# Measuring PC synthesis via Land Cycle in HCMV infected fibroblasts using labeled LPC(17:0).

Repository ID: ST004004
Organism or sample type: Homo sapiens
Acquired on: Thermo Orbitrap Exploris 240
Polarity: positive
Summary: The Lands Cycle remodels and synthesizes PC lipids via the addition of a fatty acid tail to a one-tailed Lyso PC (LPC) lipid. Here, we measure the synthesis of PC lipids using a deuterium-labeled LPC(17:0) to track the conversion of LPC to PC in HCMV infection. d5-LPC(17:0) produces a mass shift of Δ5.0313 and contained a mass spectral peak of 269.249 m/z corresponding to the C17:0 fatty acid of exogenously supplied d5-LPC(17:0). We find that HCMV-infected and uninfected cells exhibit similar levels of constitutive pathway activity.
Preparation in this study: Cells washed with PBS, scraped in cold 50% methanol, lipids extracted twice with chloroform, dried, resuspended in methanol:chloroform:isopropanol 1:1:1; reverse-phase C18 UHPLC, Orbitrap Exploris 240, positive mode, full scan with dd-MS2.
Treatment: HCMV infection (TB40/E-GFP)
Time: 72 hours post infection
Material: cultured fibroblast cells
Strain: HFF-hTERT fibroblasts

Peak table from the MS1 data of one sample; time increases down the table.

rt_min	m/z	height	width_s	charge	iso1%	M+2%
5.66	450.3044	3.7e5	7	-	-	-
5.66	415.3576	3.7e5	4	-	-	-
5.66	767.6364	3.6e5	4	-	-	-
5.66	399.3276	3.3e5	6	-	-	-
5.66	758.5048	3.1e5	3	1	38	-
5.66	725.6107	3.0e5	4	-	-	-
5.66	446.4203	2.7e5	5	-	-	-
5.66	531.4446	2.6e5	5	-	-	-
5.66	693.4547	2.6e5	4	-	-	-
5.66	1467.2414	2.4e5	3	-	-	-
5.66	832.2405	2.1e5	21	-	-	-
5.66	811.7169	2.1e5	3	-	-	-
5.66	472.4167	2.0e5	6	-	-	-
5.66	568.4568	1.8e5	7	-	-	-
5.66	834.2393	1.7e5	8	-	-	-
5.66	418.3889	1.7e5	6	-	-	-
5.66	699.2556	1.6e5	11	-	-	-
5.66	566.4621	1.6e5	3	-	-	-
5.66	768.5773	1.5e5	6	-	-	-
5.66	542.4258	1.2e5	6	-	-	-
5.66	713.6247	9.9e4	8	-	-	-
5.66	546.4347	9.8e4	4	-	-	-
5.66	785.6487	9.8e4	3	-	-	-
5.67	707.3974	1.0e6	4	1	41	-
5.67	784.6827	7.4e5	4	1	58	-
5.67	443.2679	6.5e5	6	1	35	-
5.67	744.4889	6.2e5	4	1	42	20
5.67	718.5015	5.3e5	6	1	54	-
5.67	763.5649	3.8e5	4	1	43	-
5.67	750.5280	3.5e5	6	1	41	-
5.67	499.2173	3.1e5	3	-	-	-
5.67	469.3112	2.9e5	6	-	-	-
5.67	852.7278	2.5e5	5	-	-	-
5.67	1065.7066	2.2e5	3	1	98	-
5.67	452.3043	2.0e5	9	-	-	-
5.67	485.2726	1.9e5	6	-	-	-
5.67	783.6862	1.8e5	3	-	-	-
5.67	1179.8762	1.8e5	3	-	-	-
5.67	813.5822	1.7e5	4	-	-	-
5.67	313.0190	1.7e5	3	-	-	-
5.67	467.3510	1.6e5	6	-	-	-
5.67	526.3165	1.3e5	8	-	-	-
5.67	282.2790	1.2e5	3	-	-	-
5.67	502.3523	9.5e4	14	-	-	-
5.69	310.3105	9.4e5	5	1	13	-
5.69	771.5745	8.3e5	6	-	-	-
5.69	465.2497	2.5e5	6	-	-	-
5.69	425.1440	1.9e5	3	-	-	-
5.70	429.2756	6.1e5	8	1	24	-
5.70	467.3366	3.5e5	6	1	46	-
5.70	489.3185	3.3e5	4	1	18	-
5.70	511.2552	2.1e5	6	-	-	-
5.70	449.3407	2.1e5	8	1	47	-
5.70	485.4359	2.0e5	7	-	-	-
5.70	393.2636	1.8e5	4	-	-	-
5.70	428.2795	1.6e5	8	-	-	-
5.70	473.2823	1.1e5	6	-	-	-
5.72	772.6136	1.4e5	4	-	-	-
5.73	298.3104	3.8e5	8	1	28	-
5.73	798.7373	3.3e5	3	1	40	-
5.73	677.5828	1.6e5	4	-	-	-
5.73	586.4684	1.4e5	3	-	-	-
5.73	714.6430	1.1e5	4	-	-	-
5.74	711.6111	5.0e5	4	1	46	-
5.74	495.3831	2.4e5	8	1	33	-
5.74	507.3292	1.9e5	4	1	50	-
5.74	438.5032	1.7e5	4	-	-	-
5.74	385.2949	1.3e5	4	-	-	-
5.74	825.6774	1.2e5	4	1	52	-
5.74	737.6088	1.1e5	3	-	-	-
5.74	306.2768	1.0e5	8	-	-	-
5.74	453.3359	9.7e4	4	-	-	-
5.74	1125.6891	8.2e4	4	-	-	-
5.75	375.3469	1.8e5	8	-	-	-
5.75	407.2771	1.1e5	4	-	-	-
5.75	709.6130	1.1e5	4	-	-	-
5.75	327.2270	8.3e4	5	-	-	-
5.76	379.2988	2.9e5	5	1	24	-
5.76	313.3101	2.2e5	4	1	24	-
5.76	432.4412	2.0e5	5	1	25	-
5.76	486.4153	1.6e5	4	1	40	-
5.76	883.7197	1.1e5	5	1	63	-
5.76	411.3081	9.9e4	6	-	-	-
5.76	483.2595	8.8e4	4	-	-	-
5.77	683.6161	8.5e5	4	1	41	13
5.77	743.5812	4.4e5	4	1	46	18
5.77	374.3436	4.2e5	5	-	-	-
5.77	348.3473	3.9e5	4	1	21	-
5.77	711.5333	3.6e5	6	1	43	12
5.77	770.7437	3.1e5	3	1	51	-
5.77	415.2730	2.7e5	5	1	27	-
5.77	397.3094	2.5e5	4	1	28	-
5.77	706.5020	2.4e5	6	1	46	-
5.77	441.3548	2.1e5	4	1	19	-
5.77	423.3059	1.4e5	4	-	-	-
5.77	686.6481	1.3e5	3	-	-	-
5.77	373.3474	1.2e5	4	-	-	-
5.77	369.2767	1.1e5	6	-	-	-
5.77	441.3163	1.1e5	4	-	-	-
5.77	437.2549	1.0e5	4	-	-	-
5.77	728.5884	1.0e5	4	-	-	-
5.77	691.6029	9.4e4	3	-	-	-
5.78	753.6377	2.5e5	4	1	57	-
5.78	388.3592	1.3e5	5	-	-	-
5.78	416.3903	1.0e5	5	1	28	-
5.78	743.5580	1.0e5	6	-	-	-
5.79	502.4618	1.3e5	4	-	-	-
5.79	494.3606	9.6e4	5	-	-	-
5.80	423.3234	4.8e5	5	1	34	-
5.80	336.3262	2.8e5	6	1	21	-
5.80	400.4149	1.5e5	4	-	-	-
5.80	596.5255	1.5e5	8	1	41	-
5.80	684.5622	8.5e4	4	1	42	-
5.82	480.4410	2.2e5	10	1	29	-
5.82	394.3467	8.0e4	8	-	-	-
5.83	748.5491	3.2e5	7	1	44	15
5.83	307.2996	1.3e5	4	1	25	-
5.83	618.5070	8.5e4	8	1	44	-
5.84	325.3102	5.2e5	4	1	19	-
5.84	240.2686	4.4e5	11	1	20	-
5.84	379.3183	2.7e5	4	1	25	-
5.84	342.3367	2.6e5	4	1	19	-
5.84	383.3158	1.7e5	4	1	29	-
5.84	417.2743	1.3e5	6	1	30	30
5.84	426.4306	1.3e5	5	1	34	-
5.84	578.5144	1.2e5	6	1	40	-
5.84	357.3363	1.0e5	5	1	31	-
5.84	347.2923	1.0e5	4	-	-	-
5.85	395.3131	1.1e5	5	-	-	-
5.87	503.3343	3.2e5	4	1	32	-
5.87	582.4731	1.5e5	4	1	35	-
5.87	418.2043	1.3e5	7	1	23	109
5.88	495.3832	5.9e5	4	1	36	-
5.88	467.3516	2.9e5	4	1	33	-
5.88	453.3362	2.8e5	4	1	41	-
5.88	407.2793	1.6e5	5	1	24	-
5.88	525.3162	9.5e4	4	-	-	-
5.90	481.3523	3.1e5	6	1	32	-
5.90	1372.7951	1.3e5	4	1	56	24
5.90	288.9219	9.6e4	18	-	-	-
5.91	298.3104	4.9e5	4	1	23	-
5.91	508.4571	1.1e5	6	1	45	-
5.92	803.5429	1.1e6	4	1	51	15
5.92	261.1485	2.4e5	4	1	14	-
5.92	1191.6971	1.9e5	4	1	73	25
5.92	521.3447	1.7e5	5	1	45	-
5.92	746.5333	1.7e5	9	1	42	-
5.93	798.5879	4.3e5	4	1	51	17
5.93	1169.7144	3.0e5	4	1	83	36
5.93	429.2402	2.2e5	6	1	36	-
5.93	590.5143	1.0e5	4	1	37	-
5.94	450.3578	1.1e6	6	1	32	5
5.94	464.3733	4.6e5	6	1	37	-
5.94	435.3217	3.7e5	6	1	29	-
5.94	490.3891	1.6e5	5	1	35	-
5.95	371.3156	8.6e5	5	1	27	-
5.95	1378.7813	4.6e5	4	1	77	37
5.95	401.3415	3.9e5	5	1	24	-
5.95	1373.8276	3.5e5	4	1	72	27
5.95	472.4361	2.7e5	5	1	35	-
5.95	462.2009	2.4e5	4	1	29	-
5.95	266.2842	2.3e5	12	1	22	-
5.95	700.8856	2.2e5	4	2	106	-
5.95	711.8766	2.0e5	4	2	80	-
5.95	720.5175	1.8e5	5	1	34	-
5.95	708.8669	9.9e4	2	-	-	-
5.95	502.4617	8.0e4	4	-	-	-
5.96	1356.7996	6.5e5	4	1	65	30
5.96	508.1884	3.7e5	4	1	44	22
5.96	757.5956	2.0e5	4	1	59	-
5.96	237.0793	1.4e5	3	-	-	-
5.96	383.3309	1.4e5	4	-	-	-
5.96	277.1797	8.5e4	18	-	-	-
5.97	345.3363	8.4e5	4	1	25	-
5.97	762.5644	4.3e5	8	1	52	-
5.97	414.4306	3.6e5	4	1	27	-
5.97	814.6040	9.6e4	4	1	59	-
5.97	362.3629	9.0e4	4	-	-	-
5.98	571.3969	4.8e5	4	1	41	9
5.98	369.3516	2.0e5	4	1	26	-
5.98	566.4988	1.2e5	6	1	44	-
5.99	422.3741	1.8e5	4	-	-	-
5.99	599.3456	1.6e5	4	2	58	-
5.99	566.4415	1.5e5	4	-	-	-
6.00	1197.6833	3.2e5	4	1	68	-
6.00	1179.7175	1.1e5	4	-	-	-
6.00	1201.6990	9.8e4	4	1	74	-
6.01	1191.6649	1.9e5	4	1	55	-
6.02	540.4258	3.8e5	4	1	39	-
6.02	466.5345	1.2e5	5	-	-	-
6.02	426.3339	8.0e4	7	-	-	-
6.03	755.4834	9.6e4	8	-	-	-
6.03	750.5279	8.7e4	9	-	-	-
6.03	319.2631	8.1e4	4	-	-	-
6.04	393.3341	8.3e4	5	-	-	-
6.05	409.3288	8.6e5	4	1	25	-
6.05	369.3362	5.1e5	4	1	21	-
6.05	431.2899	2.1e5	6	1	25	45
6.05	606.4491	1.8e5	8	1	43	-
6.05	760.5491	1.3e5	28	-	-	-
6.05	404.3734	1.2e5	4	-	-	-
6.05	510.4284	1.1e5	7	-	-	-
6.05	996.6457	1.1e5	4	1	52	-
6.05	796.6148	1.1e5	4	-	-	-
6.05	853.7086	9.9e4	4	1	46	-
6.06	387.3471	4.9e5	4	1	23	-
6.06	517.3498	3.5e5	4	1	24	-
6.06	495.3680	2.5e5	6	1	31	-
6.06	596.4883	1.9e5	3	1	47	-
6.06	962.6771	1.6e5	4	1	61	-
6.06	797.6062	1.5e5	7	1	47	-
6.06	750.6006	1.4e5	5	1	75	-
6.06	967.6326	1.4e5	6	1	74	-
6.06	391.2135	1.4e5	6	-	-	-
6.06	621.6293	1.2e5	6	-	-	-
6.06	212.2009	8.3e4	6	-	-	-
6.06	424.2176	8.2e4	9	-	-	-
6.07	303.3046	7.5e5	4	1	25	-
6.07	254.2842	6.5e5	11	1	26	-
6.07	425.4464	3.0e5	5	1	36	-
6.07	397.4152	2.3e5	5	1	33	-
6.07	383.2836	2.0e5	5	-	-	-
6.07	282.2790	1.8e5	4	-	-	-
6.07	429.3728	1.8e5	4	-	-	-
6.07	459.2005	1.7e5	5	-	-	-
6.07	268.2635	1.5e5	4	-	-	-
6.07	323.2255	1.4e5	5	-	-	-
6.07	376.2976	1.3e5	4	-	-	-
6.07	329.2429	1.2e5	5	-	-	-
6.07	240.2323	1.2e5	3	-	-	-
6.07	792.5738	1.2e5	8	1	79	-
6.07	296.2948	1.1e5	5	-	-	-
6.07	911.7511	1.1e5	4	1	48	-
6.07	421.2952	1.1e5	5	-	-	-
6.07	884.5429	9.0e4	8	-	-	-
6.07	422.2955	8.5e4	4	-	-	-
6.07	624.5405	8.1e4	6	-	-	-
6.08	1370.8152	4.0e5	4	1	74	33
6.08	697.6586	2.9e5	3	1	45	-
6.08	1156.7385	2.8e5	4	1	37	-
6.08	1387.8415	2.0e5	5	1	69	-
6.08	552.4985	1.7e5	17	-	-	-
6.08	878.7807	1.5e5	5	-	-	-
6.08	254.2478	1.2e5	4	-	-	-
6.08	593.5981	1.1e5	5	1	47	-
6.08	1199.6985	1.0e5	3	-	-	-
6.08	405.2999	1.0e5	12	-	-	-
6.09	1392.7975	2.7e5	4	1	86	46
6.09	707.8938	1.8e5	4	2	70	-
6.09	1178.7196	1.4e5	5	-	-	-
6.09	825.5475	1.2e5	4	-	-	-
6.09	523.2994	1.1e5	5	1	39	-
6.09	718.8841	1.1e5	4	2	112	-
6.09	411.4307	8.3e4	4	-	-	-
6.09	590.4330	8.1e4	16	-	-	-
6.11	628.5510	1.0e6	6	1	35	-
6.11	492.3904	1.9e5	5	-	-	-
6.11	548.4648	1.7e5	11	-	-	-
6.11	585.4840	1.7e5	6	1	23	-
6.11	441.4692	1.5e5	5	-	-	-
6.11	425.3391	1.4e5	5	-	-	-
6.11	385.3469	1.4e5	6	-	-	-
6.11	535.3604	1.3e5	5	-	-	-
6.11	829.4993	1.3e5	8	-	-	-
6.11	614.5005	1.3e5	5	-	-	-
6.11	496.4357	1.0e5	5	-	-	-
6.12	600.5197	6.4e5	6	1	34	9
6.12	776.5795	5.3e5	7	1	57	17
6.12	614.5353	4.4e5	9	1	38	-
6.12	399.1779	3.8e5	68	-	-	-
6.12	752.5883	2.2e5	4	1	40	-
6.12	579.4022	2.0e5	5	-	-	-
6.12	526.4830	1.3e5	6	-	-	-
6.12	931.7192	1.1e5	3	-	-	-
6.12	781.6106	1.0e5	13	1	65	-
6.12	673.5279	9.8e4	7	1	55	-
6.13	425.3625	2.7e5	6	1	31	-
6.13	489.3129	2.4e5	16	1	42	-
6.13	817.5473	2.3e5	4	1	53	21
6.13	824.5438	1.9e5	6	-	-	-
6.13	541.4462	1.4e5	6	1	33	-
6.13	772.5489	1.2e5	22	-	-	-
6.14	1167.7354	1.2e6	4	1	72	-
6.14	1189.7173	6.7e5	4	1	69	-
6.14	1211.7002	1.5e5	4	1	72	-
6.14	781.4992	1.3e5	8	1	53	-
6.15	776.5434	1.1e5	8	1	55	-
6.15	901.6411	1.0e5	4	1	69	-
6.16	508.4724	4.1e5	6	1	41	-
6.17	769.4992	5.6e5	7	1	54	17
6.17	764.5444	5.3e5	6	1	47	13
6.17	747.5165	3.3e5	6	1	61	18
6.17	561.4872	1.9e5	8	-	-	-
6.17	627.6035	1.7e5	6	1	38	-
6.17	719.5696	1.6e5	7	1	50	-
6.17	729.5069	1.1e5	9	1	51	-
6.17	774.5305	1.1e5	7	-	-	-
6.17	661.5279	9.0e4	7	1	54	-
6.17	775.5344	8.9e4	5	-	-	-
6.17	326.2774	8.5e4	6	-	-	-
6.18	371.1013	6.3e5	6	1	24	17
6.18	381.3340	3.7e5	4	1	25	-
6.18	355.0700	3.3e5	7	1	23	19
6.18	838.5433	2.7e5	4	1	53	16
6.18	791.4810	2.4e5	6	1	48	26
6.18	843.4996	2.2e5	4	1	57	-
6.18	359.3521	1.8e5	5	1	34	-
6.18	775.5678	1.6e5	21	-	-	-
6.18	1394.8127	1.4e5	4	1	68	-
6.18	812.5426	1.2e5	14	1	44	-
6.18	484.4725	1.1e5	6	1	43	-
6.18	821.5176	1.1e5	4	-	-	-
6.18	786.5643	9.4e4	22	-	-	-
6.18	769.5758	8.7e4	4	1	63	-
6.18	1373.8349	8.3e4	3	-	-	-
6.19	1389.8574	1.1e5	4	1	85	42
6.20	285.0097	9.2e4	8	-	-	-
6.20	887.6932	8.1e4	3	1	55	-
6.21	934.6403	3.3e5	4	1	56	19
6.21	708.5623	2.2e5	4	1	41	-
6.22	1249.7390	8.3e5	4	1	67	27
6.22	1227.7572	7.6e5	4	1	68	29
6.22	1244.7844	2.1e5	4	1	69	40
6.23	1169.7510	6.5e5	5	1	63	27
6.23	592.4911	1.2e5	16	1	37	-
6.24	1191.7332	4.6e5	4	1	63	27
6.24	757.4992	1.8e5	6	1	57	-
6.24	711.5708	1.7e5	4	1	52	-
6.24	752.5451	1.2e5	7	1	62	-
6.24	735.5165	1.1e5	6	1	45	-
6.24	1213.7147	9.4e4	4	1	63	-
6.24	944.5944	8.9e4	5	1	57	-
6.24	812.5570	8.7e4	6	1	57	-
6.24	1186.7777	8.7e4	4	1	48	-
6.24	1406.8136	8.5e4	4	1	100	-
6.24	671.6295	8.5e4	14	1	44	-
6.25	419.3157	1.2e6	20	-	-	-
6.25	520.4360	6.9e5	17	-	-	-
6.25	441.2977	3.2e5	22	1	29	-
6.25	531.3657	2.2e5	4	1	27	-
6.25	509.3840	1.6e5	7	1	44	-
6.25	610.5042	1.5e5	5	-	-	-
6.25	1384.8306	1.5e5	4	1	62	35
6.25	676.4917	1.1e5	12	-	-	-
6.25	795.6267	1.0e5	16	-	-	-
6.25	850.2522	9.5e4	4	1	67	58
6.25	385.2740	8.6e4	10	-	-	-
6.25	435.3104	8.6e4	5	-	-	-
6.25	779.4814	8.0e4	6	1	34	-
6.26	821.5327	1.5e5	17	1	61	-
6.26	679.5986	1.4e5	6	1	44	-
6.26	831.4989	1.2e5	5	1	45	-
6.26	549.4877	1.2e5	8	1	55	-
6.26	611.5051	1.1e5	10	-	-	-
6.26	226.2529	1.0e5	4	-	-	-
6.27	790.5591	3.1e5	9	-	-	-
6.27	774.5644	2.9e5	25	-	-	-
6.27	839.5634	2.9e5	9	-	-	-
6.27	341.2687	2.3e5	14	-	-	-
6.27	384.2432	1.7e5	4	1	20	67
6.27	779.5959	1.7e5	21	-	-	-
6.27	664.4919	1.1e5	8	1	45	-
6.27	817.5865	1.1e5	8	1	67	-
6.27	809.5161	1.0e5	6	-	-	-
6.27	826.5444	1.0e5	5	1	63	-
6.27	843.6668	9.8e4	4	-	-	-
6.27	736.5484	9.7e4	8	-	-	-
6.28	1040.6732	2.8e5	4	1	51	21
6.28	522.4880	1.5e5	10	1	40	-
6.28	1062.6553	1.4e5	4	1	78	-
6.28	352.3575	1.1e5	4	-	-	-
6.28	817.4974	1.1e5	8	1	47	-
6.29	1181.7509	4.6e5	4	1	60	28
6.29	1203.7334	2.4e5	4	1	64	-
6.30	838.5601	5.2e5	9	-	-	-
6.30	843.5157	3.6e5	11	1	52	-
6.30	507.3656	2.7e5	13	1	31	-
6.30	796.5187	1.4e5	9	-	-	-
6.30	814.5584	1.3e5	10	1	55	-
6.30	628.5156	1.3e5	5	1	47	-
6.30	790.5940	1.1e5	18	-	-	-
6.30	576.4836	1.0e5	4	-	-	-
6.30	549.3763	1.0e5	4	-	-	-
6.30	566.4180	8.1e4	5	-	-	-
6.31	502.4103	8.3e5	13	1	31	-
6.31	761.5324	6.3e5	6	1	49	16
6.31	325.2738	3.5e5	11	1	26	-
6.31	420.3191	3.4e5	18	-	-	-
6.31	664.5355	2.4e5	4	1	50	-
6.31	506.4203	1.7e5	21	-	-	-
6.31	791.5630	1.6e5	8	-	-	-
6.31	492.3900	1.2e5	4	1	44	-
6.31	865.4974	1.2e5	9	-	-	-
6.31	803.5226	1.2e5	9	-	-	-
6.31	744.5253	9.7e4	9	-	-	-
6.31	687.5432	8.0e4	6	-	-	-
6.31	894.5191	8.0e4	9	-	-	-
6.33	783.5149	1.1e6	7	1	49	17
6.33	778.5597	9.1e5	6	1	61	17
6.33	805.4968	3.0e5	6	1	58	27
